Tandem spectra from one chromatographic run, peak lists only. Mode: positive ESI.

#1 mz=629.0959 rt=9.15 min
m/e        Intensity
121.0946   110
186.1202   93
190.8996   117
215.8147   155
261.1355   124
273.1865   148
273.2309   107
289.9401   103
383.3957   114
421.3817   103
447.3222   110
589.2347   148
621.7582   117
622.8497   138
625.5363   138
626.5117   100
627.4256   241
629.0955   999

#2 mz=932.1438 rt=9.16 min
m/e        Intensity
91.0619    105
137.0929   92
206.1428   98
303.1855   82
330.6868   79
669.9485   79
673.3925   87
689.3557   79
759.5027   137
928.4898   87
928.6342   113
928.6765   134
929.6320   187
929.6854   195
930.0804   105
930.1510   137
930.6258   496
932.1473   999

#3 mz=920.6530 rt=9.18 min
m/e        Intensity
101.0925   523
117.0919   999
175.1329   531
214.1355   578
215.1460   359
244.1622   921
272.1746   375
273.1895   460
291.2048   328
311.2959   398
322.2378   328
789.9750   359
822.1016   359
861.2560   375
916.6070   687
917.1080   617
917.6122   507
918.9783   414

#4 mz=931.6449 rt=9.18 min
m/e        Intensity
115.0766   83
235.1309   47
310.1992   46
503.3149   47
617.3743   44
817.8892   46
824.7757   46
847.5626   99
849.5765   50
880.9334   67
927.6448   56
928.1199   70
928.6763   47
929.1101   81
929.6010   71
929.6688   86
929.9605   47
931.6405   999

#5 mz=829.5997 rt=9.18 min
m/e        Intensity
97.0969    70
147.1237   72
227.2044   145
302.0851   83
307.2757   87
309.2789   74
510.4382   75
554.3964   72
743.4771   87
825.5452   134
826.0350   155
826.5684   256
826.6153   107
827.0518   202
827.5447   202
827.6031   122
827.6801   90
829.6034   999

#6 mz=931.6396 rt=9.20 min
m/e        Intensity
243.1993   57
302.2039   55
357.2052   72
455.9817   63
496.3299   53
655.6267   61
710.7970   65
794.5370   53
845.0449   55
847.5643   66
928.1244   94
928.6365   68
928.7480   79
929.0725   76
929.6163   105
929.6866   162
929.9673   112
931.6441   999

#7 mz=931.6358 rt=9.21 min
m/e        Intensity
233.1418   45
309.2760   73
360.0304   48
560.2150   56
679.4713   46
713.1520   62
729.4154   49
854.4923   46
877.6431   55
927.6967   69
928.1613   46
928.5991   72
928.6527   107
929.1558   143
929.6350   91
929.6773   122
930.0009   46
931.6446   999

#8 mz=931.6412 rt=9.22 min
m/e        Intensity
135.0417   74
176.0885   74
233.1697   69
307.2601   84
309.2784   76
496.2284   88
641.4688   86
644.3707   69
761.2523   76
849.0788   82
852.7484   69
891.5587   105
903.6150   78
917.5627   76
928.6224   118
929.5891   72
929.6798   290
931.6412   999

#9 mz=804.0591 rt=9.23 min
m/e        Intensity
108.0862   364
117.0877   520
123.0960   343
175.1317   999
307.2618   666
309.2751   791
323.2612   458
408.3203   333
475.3207   333
716.9947   656
779.0629   343
795.5529   385
800.4834   458
800.5671   437
801.5463   749
801.6089   531
802.1630   343
802.5450   687

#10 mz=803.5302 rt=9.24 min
m/e        Intensity
89.0618    121
137.0948   97
157.1175   112
175.1346   260
204.1624   97
293.2502   115
642.1019   109
766.1874   115
799.5057   133
799.6105   142
800.0162   97
800.5598   263
800.8604   97
801.0555   157
801.5879   276
801.7927   100
801.8344   103
803.5408   999

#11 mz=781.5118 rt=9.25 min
m/e        Intensity
101.0959   186
149.0409   106
195.1500   166
212.0006   129
277.0573   106
283.2603   116
309.2790   405
310.2836   146
325.2632   149
477.2693   110
693.9469   123
777.5215   153
778.0120   256
778.5174   216
779.0174   123
779.3055   156
779.5380   176
781.5196   999

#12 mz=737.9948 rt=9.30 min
m/e        Intensity
97.1017    140
102.0623   145
131.0663   140
194.0558   140
197.0741   140
247.1620   140
307.1578   181
307.2604   145
309.2803   281
411.3682   186
439.3090   251
467.3091   140
654.4528   145
697.4947   140
735.0232   231
735.4572   221
736.0169   216
738.0003   999

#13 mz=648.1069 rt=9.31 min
m/e        Intensity
97.0650    97
138.1104   87
157.1028   95
163.1449   97
166.1275   160
175.1267   106
215.8243   95
233.1775   92
258.1808   89
329.2259   97
402.3856   95
455.2801   106
628.4025   92
645.4430   119
645.4820   119
645.6614   89
646.4871   138
648.1074   999

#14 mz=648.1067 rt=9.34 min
m/e        Intensity
99.0760    82
117.0898   71
137.1046   49
166.1201   74
175.1419   54
227.8040   47
253.8540   53
267.1959   60
378.2173   47
429.0149   63
475.3837   54
496.8506   60
619.4232   65
622.0739   49
644.6716   59
645.4620   66
646.4408   53
648.1023   999

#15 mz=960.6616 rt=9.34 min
m/e        Intensity
101.0677   98
186.1284   112
220.1406   102
227.0480   115
293.1986   112
381.2342   119
715.9645   112
735.4164   112
756.9841   115
930.0963   108
938.0696   129
953.5782   102
956.6989   98
957.6472   186
958.1946   234
958.5042   108
958.6685   234
960.6664   999

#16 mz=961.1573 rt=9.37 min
m/e        Intensity
211.0124   152
237.1504   160
351.2130   122
516.7905   118
526.7411   122
530.2211   156
548.4637   148
665.4787   160
688.4274   131
737.5242   164
765.4406   135
910.9221   139
951.1931   135
957.2013   122
957.6663   148
959.1406   181
959.6364   405
961.1697   999

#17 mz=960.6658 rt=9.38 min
m/e        Intensity
393.1730   57
397.8182   61
573.8016   64
659.7338   94
704.2040   110
758.9825   92
798.5226   61
852.2383   59
899.5236   61
936.1128   59
957.6714   103
958.0006   127
958.1368   77
958.3348   64
958.5763   77
958.6431   83
958.7151   70
960.6591   999

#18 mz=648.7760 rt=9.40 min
m/e        Intensity
108.0862   116
117.0872   69
157.1050   95
175.1359   185
186.1238   166
190.8976   132
233.1774   124
257.2587   71
267.1788   73
272.1924   100
286.8651   158
301.0746   89
375.2385   75
510.3579   93
565.2173   79
638.4376   81
646.4754   77
648.7768   999

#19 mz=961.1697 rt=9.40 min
m/e        Intensity
334.1231   99
567.3810   88
678.8900   74
874.0856   94
878.6031   118
882.9194   83
914.9091   77
944.1292   77
946.8809   80
957.4155   107
957.6526   143
957.7372   91
958.1975   94
958.3281   138
958.6773   242
959.5950   94
959.6553   157
961.1640   999

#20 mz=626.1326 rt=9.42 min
m/e        Intensity
541.0082   44
622.0300   101
623.0326   999
624.0342   203

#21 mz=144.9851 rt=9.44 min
m/e        Intensity
121.9423   51
121.9648   999
123.9639   56
131.9586   433
132.9622   37
144.9821   402

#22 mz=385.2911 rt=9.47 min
m/e        Intensity
113.1320   29
139.0455   28
165.0523   45
179.1095   43
183.0648   52
217.0803   28
237.1492   30
337.1551   29
338.3399   96
339.3405   29
349.8157   30
361.8267   37
382.9583   30
383.1865   57
383.2251   30
383.2778   290
383.3286   46
385.2923   999

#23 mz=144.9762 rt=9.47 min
m/e        Intensity
121.9050   40
121.9661   999
122.9645   39
131.9604   519

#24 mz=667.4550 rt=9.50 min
m/e        Intensity
89.0586    66
185.1060   81
214.1299   98
228.8200   63
250.2511   119
262.2087   101
341.1126   78
439.2281   81
495.2692   101
497.3325   78
551.0032   68
627.4133   66
648.1066   93
658.9576   76
665.3064   81
665.4162   73
665.4673   207
667.4540   999

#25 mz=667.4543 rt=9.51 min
m/e        Intensity
117.0795   115
117.0911   118
166.1263   112
210.8914   112
214.1381   103
215.1427   124
279.2160   157
384.1439   121
503.3765   100
607.0126   106
664.5404   115
664.7592   112
665.3409   168
665.4243   154
665.4532   159
665.7921   115
665.9399   133
667.4500   999

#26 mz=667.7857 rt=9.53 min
m/e        Intensity
108.0837   116
117.0897   160
136.1100   105
176.0704   138
186.1227   381
215.1450   163
227.1065   123
239.1353   113
301.1968   123
311.1701   123
491.3376   123
575.3771   116
608.3882   116
662.0173   120
665.4080   225
665.9376   178
666.2132   109
667.7862   999

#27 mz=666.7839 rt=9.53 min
m/e        Intensity
115.0727   438
117.0892   571
150.1090   295
247.8281   285
256.1339   304
282.8085   380
300.0649   285
312.3477   323
325.2162   371
411.9351   342
439.2004   457
449.3322   352
463.2897   352
487.3184   409
608.3885   295
659.2793   295
663.4172   333
666.7849   999

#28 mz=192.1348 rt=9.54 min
m/e        Intensity
118.0634   78
119.0489   237
151.0923   41
190.1021   48
192.1371   999

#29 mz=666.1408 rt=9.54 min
m/e        Intensity
80.9523    524
115.0763   573
117.0908   540
177.1155   557
190.9028   459
206.1402   540
237.1102   459
244.1763   802
247.8350   540
257.1666   491
327.0802   950
439.2110   606
495.2797   819
551.3283   884
603.4000   704
623.4583   540
663.4576   999
664.4675   770

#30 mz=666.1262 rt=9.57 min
m/e        Intensity
117.0916   793
175.0766   523
175.1325   666
186.1236   571
190.9100   539
233.1765   682
247.8304   983
248.1644   555
278.9354   539
310.1912   602
331.2085   602
371.2511   888
439.1987   745
450.2917   539
607.3898   555
661.6239   777
662.4615   714
663.4551   999

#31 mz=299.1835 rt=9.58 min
m/e        Intensity
109.0716   77
123.1134   59
123.1273   75
127.0679   49
153.0896   46
155.0418   57
159.1167   46
186.0997   46
187.0259   67
227.1516   44
231.0692   46
239.1399   46
253.1759   52
256.2846   52
257.0007   54
281.1060   46
297.2466   90
299.1835   999

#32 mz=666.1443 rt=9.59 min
m/e        Intensity
117.0796   719
117.0926   959
175.1348   999
211.0833   599
224.1675   759
230.9145   719
250.1827   639
252.0167   619
383.2350   699
402.2795   719
447.2853   679
608.3879   599
648.6252   619
649.4293   619
652.6233   779
654.6780   659
661.8872   959
663.4562   879

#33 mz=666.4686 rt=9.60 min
m/e        Intensity
117.0927   982
157.0982   609
174.0744   576
175.1342   643
306.2060   559
313.1989   948
418.2993   576
438.7965   846
551.2877   660
554.3678   626
563.3815   576
603.8068   745
622.6732   542
652.6141   880
663.4514   999
664.2885   711
664.4183   694
664.4609   762

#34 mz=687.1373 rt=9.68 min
m/e        Intensity
108.0860   159
137.1040   169
215.8227   159
239.1441   164
243.1579   155
262.1951   267
271.7326   150
281.8479   150
293.1985   234
474.3272   169
678.0845   169
683.4927   164
684.4730   389
684.9821   338
685.1396   183
685.3438   225
685.4390   492
687.1326   999

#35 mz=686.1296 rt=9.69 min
m/e        Intensity
115.0775   155
117.0888   224
164.0805   195
173.0770   264
213.7822   218
219.1840   161
283.2576   230
438.2951   201
449.3191   166
466.2940   155
498.3710   149
523.8400   144
656.4691   218
682.4566   276
683.3247   195
683.4811   161
684.4613   247
686.1331   999

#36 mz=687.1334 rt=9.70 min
m/e        Intensity
99.0822    80
117.0880   96
137.1107   133
194.1078   78
195.1347   78
243.1520   75
307.2497   75
309.2747   98
383.9226   73
403.2401   96
411.3697   66
633.4406   75
684.4558   176
684.9520   286
685.3387   130
685.4390   409
685.5804   71
687.1337   999

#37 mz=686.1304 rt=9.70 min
m/e        Intensity
117.0887   237
159.1191   289
161.1362   222
186.1317   296
238.1109   281
247.8217   318
248.1612   229
255.0926   244
307.1506   348
322.7029   237
349.1983   326
505.3318   244
577.8700   229
619.3376   237
633.2922   259
676.0912   304
683.4998   289
684.4488   999

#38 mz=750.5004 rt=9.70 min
m/e        Intensity
189.1601   109
222.0834   99
235.1399   106
239.0905   102
265.2487   115
309.2776   122
311.2804   154
315.2086   109
339.2020   106
505.3497   109
599.4256   106
623.4302   144
746.8818   118
747.0571   109
747.3931   102
747.5277   170
747.8065   112
750.5004   999

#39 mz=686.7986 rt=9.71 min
m/e        Intensity
115.0725   102
157.1266   97
215.1451   71
228.8171   55
233.1748   52
293.1934   57
297.1869   52
306.1933   56
346.2630   50
358.7968   57
621.3634   62
647.4036   55
669.4572   82
683.4838   80
684.4585   209
684.9626   175
685.1428   65
686.8033   999

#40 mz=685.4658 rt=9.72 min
m/e        Intensity
117.0847   437
295.2689   484
307.2515   453
323.2967   609
349.0889   453
357.2279   468
400.2741   500
403.2461   406
434.9550   406
437.2630   422
558.5016   422
579.1937   406
666.9635   453
677.3547   531
681.9602   437
682.5049   484
683.1198   453
683.4501   999

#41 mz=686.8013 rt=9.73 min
m/e        Intensity
115.0734   90
117.0907   108
166.1338   73
185.1290   86
233.1885   165
244.1622   106
286.8551   88
293.1984   108
293.9391   73
480.0053   75
485.9648   73
509.0100   75
679.8237   75
683.4178   73
684.4539   348
684.9631   336
685.1431   94
686.8026   999

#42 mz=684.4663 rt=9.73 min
m/e        Intensity
130.0973   288
248.1612   261
291.1363   333
351.2215   261
399.2640   342
428.8215   342
439.2214   261
526.8549   270
640.4412   315
680.5483   378
680.9536   324
681.0112   711
681.2141   999
681.4827   369
681.5099   432
682.5123   630
682.6775   270
684.4593   999

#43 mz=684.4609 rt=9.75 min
m/e        Intensity
117.0887   186
137.1064   209
141.0863   186
157.0971   186
159.0192   181
173.0830   209
183.1370   181
190.9006   203
244.1629   310
358.2282   186
409.7739   226
666.4916   231
680.9659   390
681.0157   367
681.4415   344
681.5130   231
682.4778   282
684.4693   999

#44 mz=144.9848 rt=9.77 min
m/e        Intensity
121.9655   999
123.9644   70
131.9610   470

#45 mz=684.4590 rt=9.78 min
m/e        Intensity
117.0893   745
224.1636   643
267.1818   914
302.2069   559
305.8727   559
307.2479   542
321.1665   609
389.2408   542
438.7752   576
504.1317   542
639.3258   542
661.4858   762
679.4830   542
680.5115   643
681.0051   576
681.5123   999
681.9702   897
682.4659   796

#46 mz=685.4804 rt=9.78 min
m/e        Intensity
133.0850   659
186.1164   839
195.2115   680
244.1699   799
248.1633   999
261.9237   819
309.2816   979
313.2015   979
343.8974   719
381.7582   819
409.7892   719
496.3340   779
552.3410   759
629.9029   859
679.8093   759
682.4962   779
683.3630   839
683.5609   680

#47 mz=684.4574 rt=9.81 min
m/e        Intensity
108.0862   528
228.8140   557
247.8370   999
258.1589   585
302.7073   442
306.2004   414
312.1312   442
347.2070   457
412.3222   428
493.3122   428
549.3553   414
563.3777   414
621.3978   457
641.9233   485
680.9731   828
681.2173   742
681.5029   471
684.4482   585

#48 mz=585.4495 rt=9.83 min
m/e        Intensity
124.0900   15
137.1050   16
173.0768   18
180.1406   22
190.8967   29
217.1188   17
266.1337   15
279.2650   14
284.8155   17
406.0207   17
413.1857   17
476.5421   15
529.3904   34
546.8992   19
558.0228   22
575.3396   15
583.3338   16
585.4468   999

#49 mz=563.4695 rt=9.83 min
m/e        Intensity
113.0588   89
117.0710   101
125.0263   107
153.0473   156
167.0845   92
191.1020   181
209.1151   999
210.1213   101
211.1195   113
237.1089   306
293.1687   371
294.1806   294
321.1428   98
507.3982   162
508.4090   135
560.5195   98
561.3928   187
563.4642   405

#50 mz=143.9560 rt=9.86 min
m/e        Intensity
114.9622   62
117.9823   54
121.9646   999
126.9761   57
127.9731   54
131.9433   54
131.9599   263

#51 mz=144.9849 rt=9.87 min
m/e        Intensity
121.9647   999
123.9629   123
131.9610   478
133.9600   45
144.9827   326

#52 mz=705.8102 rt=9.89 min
m/e        Intensity
108.0846   141
190.9008   134
203.0517   149
307.9524   160
371.9112   152
474.8360   163
487.3184   134
561.3567   130
572.0417   175
684.9381   126
686.8135   167
698.5051   137
701.9640   223
702.4936   212
703.0167   145
703.4705   279
703.5281   149
705.8144   999

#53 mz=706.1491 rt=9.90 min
m/e        Intensity
137.1047   98
175.1314   98
186.1214   174
267.1835   79
305.1997   84
306.2126   110
307.9507   81
325.2251   129
467.5737   79
602.4077   81
603.7567   84
617.9781   112
690.4803   84
702.5237   122
703.4236   103
703.4775   103
704.4937   141
706.1509   999

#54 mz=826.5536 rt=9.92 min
m/e        Intensity
309.2736   257
330.2239   107
419.6974   120
493.2261   120
611.4073   120
726.2535   104
794.0766   107
822.5655   484
822.6891   104
822.7966   144
822.9133   632
823.0485   110
823.2362   394
823.9006   120
824.0889   144
824.5181   130
824.8418   160
826.5501   999

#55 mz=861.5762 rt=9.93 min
m/e        Intensity
81.0644    103
166.1282   130
183.0976   103
190.9022   240
193.7728   111
309.2724   221
341.1566   122
457.3059   103
518.3484   168
634.7838   111
707.0745   122
726.4732   111
818.2723   126
826.5155   130
857.2542   145
859.4081   156
859.6018   141
861.5771   999

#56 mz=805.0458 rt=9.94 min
m/e        Intensity
87.0440    181
163.0723   164
216.9990   240
307.2309   169
309.1230   164
309.2750   234
335.1234   164
423.0528   193
453.7624   222
696.4649   169
725.1385   181
801.5331   169
802.5060   175
802.6403   263
803.0133   210
803.2114   292
803.5444   310
805.0479   999

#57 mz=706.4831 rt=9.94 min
m/e        Intensity
115.0743   101
117.0926   82
137.1095   74
233.1769   56
273.1740   64
301.7276   58
307.7065   64
336.7229   117
409.2849   84
438.2932   59
467.3169   58
505.3263   73
513.3378   58
538.9646   58
608.7449   66
703.4720   134
704.4724   96
706.4828   999

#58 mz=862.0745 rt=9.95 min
m/e        Intensity
190.9058   104
309.2892   134
336.9719   104
365.1407   114
395.2596   101
583.3318   91
715.9844   97
758.0314   117
776.5295   107
782.5066   168
783.0338   308
783.5361   94
827.5440   101
859.0970   191
859.5644   184
859.6126   171
860.5706   127
862.0749   999

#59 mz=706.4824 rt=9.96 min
m/e        Intensity
101.0962   44
117.0900   96
137.1067   48
157.1274   66
233.1759   49
367.2134   47
390.2858   46
524.3327   49
648.0887   68
699.4899   55
703.2667   46
703.4857   58
703.5495   47
703.9788   52
704.4998   123
704.5591   62
704.8302   60
706.4848   999

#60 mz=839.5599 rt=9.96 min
m/e        Intensity
123.0410   96
177.1068   67
215.0884   69
227.1384   79
283.1198   84
309.2586   131
440.3236   87
502.9896   89
605.3928   77
662.7948   79
751.4161   69
759.0023   79
783.5525   69
792.9086   84
794.1827   82
837.4685   99
837.5751   282
839.5537   999

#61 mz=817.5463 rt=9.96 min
m/e        Intensity
89.0572    75
117.0905   77
267.1812   100
283.2541   82
309.2730   212
317.1977   79
351.2347   77
409.2715   88
409.7726   77
554.3495   93
706.4758   105
782.2966   86
814.0264   84
814.5428   123
815.0538   109
815.5339   137
815.5737   79
817.5464   999

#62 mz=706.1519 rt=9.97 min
m/e        Intensity
117.0912   46
186.1220   53
264.1675   47
344.8972   77
429.2811   49
505.3459   52
525.8465   66
533.0706   46
554.3913   67
622.4405   52
698.5153   56
702.4446   54
702.7115   48
703.4833   202
703.9474   70
703.9784   113
704.4813   87
706.1505   999

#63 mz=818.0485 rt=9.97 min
m/e        Intensity
81.0303    69
149.0633   74
175.1301   150
251.0362   74
309.2780   93
310.2841   93
355.9138   85
409.3063   69
570.7180   67
647.4014   65
648.9057   74
699.4890   69
737.5002   93
738.4944   78
812.7934   72
814.0818   85
815.5722   104
818.0466   999

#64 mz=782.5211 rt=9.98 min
m/e        Intensity
157.1163   77
179.0801   103
215.1435   77
217.1048   71
239.1299   77
288.1541   74
422.3062   85
446.1438   85
542.9803   106
615.7158   82
729.8122   77
779.2014   127
779.5336   265
779.9919   74
780.5499   262
780.7191   153
780.9946   91
782.5176   999

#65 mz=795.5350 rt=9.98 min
m/e        Intensity
273.1851   105
283.2815   105
309.2869   153
310.2801   95
321.8410   126
368.7710   92
372.1010   95
489.3094   92
545.2985   95
596.4816   143
725.9492   102
778.8348   105
791.5430   272
792.0378   173
792.8622   136
793.5738   224
793.8525   95
795.5333   999

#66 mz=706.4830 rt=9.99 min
m/e        Intensity
175.1346   29
267.1719   43
273.1887   41
322.2091   45
379.2346   29
435.2793   34
496.3286   29
496.8270   35
554.0535   32
554.3672   29
563.3838   35
679.4594   46
680.4686   33
703.4018   35
703.4730   60
703.9791   81
704.4682   69
706.4832   999

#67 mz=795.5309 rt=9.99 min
m/e        Intensity
309.2791   365
325.7147   115
329.9909   103
350.1664   151
432.4937   136
462.8786   97
489.3192   94
742.1834   103
743.1486   94
753.5107   91
753.7742   97
791.5397   118
791.5692   109
791.8466   103
792.0373   91
793.0977   91
793.5424   136
795.5322   999

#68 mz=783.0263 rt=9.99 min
m/e        Intensity
124.0904   86
137.0577   83
147.1149   75
259.1592   103
272.1860   78
309.2823   183
310.2791   139
430.2321   105
435.2118   83
435.2931   86
543.3879   80
625.3386   97
663.4515   86
694.9391   78
779.4117   92
779.5166   139
780.0366   128
783.0248   999

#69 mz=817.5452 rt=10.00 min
m/e        Intensity
222.0457   46
283.2569   55
309.2781   101
410.2849   48
554.3590   45
699.9723   44
733.5172   44
738.4979   98
738.5477   55
739.0078   79
782.5066   83
813.8158   43
814.2184   59
814.5204   40
814.5648   46
815.0692   91
815.5603   103
817.5485   999

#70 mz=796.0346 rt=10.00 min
m/e        Intensity
81.0316    71
89.0596    62
160.9529   64
217.0277   62
283.2604   208
309.2812   71
321.0511   64
329.1529   101
491.2721   78
738.5098   101
771.4964   98
780.6087   69
786.5178   69
792.0451   187
792.8551   94
792.8932   69
793.5671   176
796.0406   999

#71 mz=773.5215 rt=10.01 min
m/e        Intensity
166.0705   80
264.1818   97
293.1727   83
309.2792   179
313.2055   91
351.1600   97
512.6686   111
599.3929   88
739.5048   85
769.5794   83
769.8226   100
770.2007   111
770.5160   165
771.0601   97
771.5121   100
771.5567   174
771.5980   100
773.5179   999

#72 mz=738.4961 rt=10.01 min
m/e        Intensity
167.0909   93
196.1413   123
233.1079   97
233.1711   146
273.1326   107
304.2151   120
386.2432   120
394.7645   113
458.2962   107
667.7914   97
670.9680   107
717.9941   97
723.4890   110
735.3173   110
735.5320   127
736.0321   113
736.5117   226
738.5040   999

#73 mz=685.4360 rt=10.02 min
m/e        Intensity
108.0836   23
115.0753   22
233.1716   19
238.8276   15
286.8592   15
309.1779   17
326.1757   16
351.1834   16
351.2119   14
387.2570   18
405.2330   14
636.3242   18
681.4400   17
681.7288   32
681.9532   27
682.0022   21
683.8099   19
685.4367   999

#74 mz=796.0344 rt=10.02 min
m/e        Intensity
137.0489   47
175.1328   79
176.7943   40
302.7126   40
309.2780   171
310.6868   49
457.2235   41
534.3817   54
708.4822   41
716.4737   95
716.5265   42
724.2387   40
792.5309   68
793.0593   66
793.5350   86
794.0480   68
794.5254   116
796.0341   999
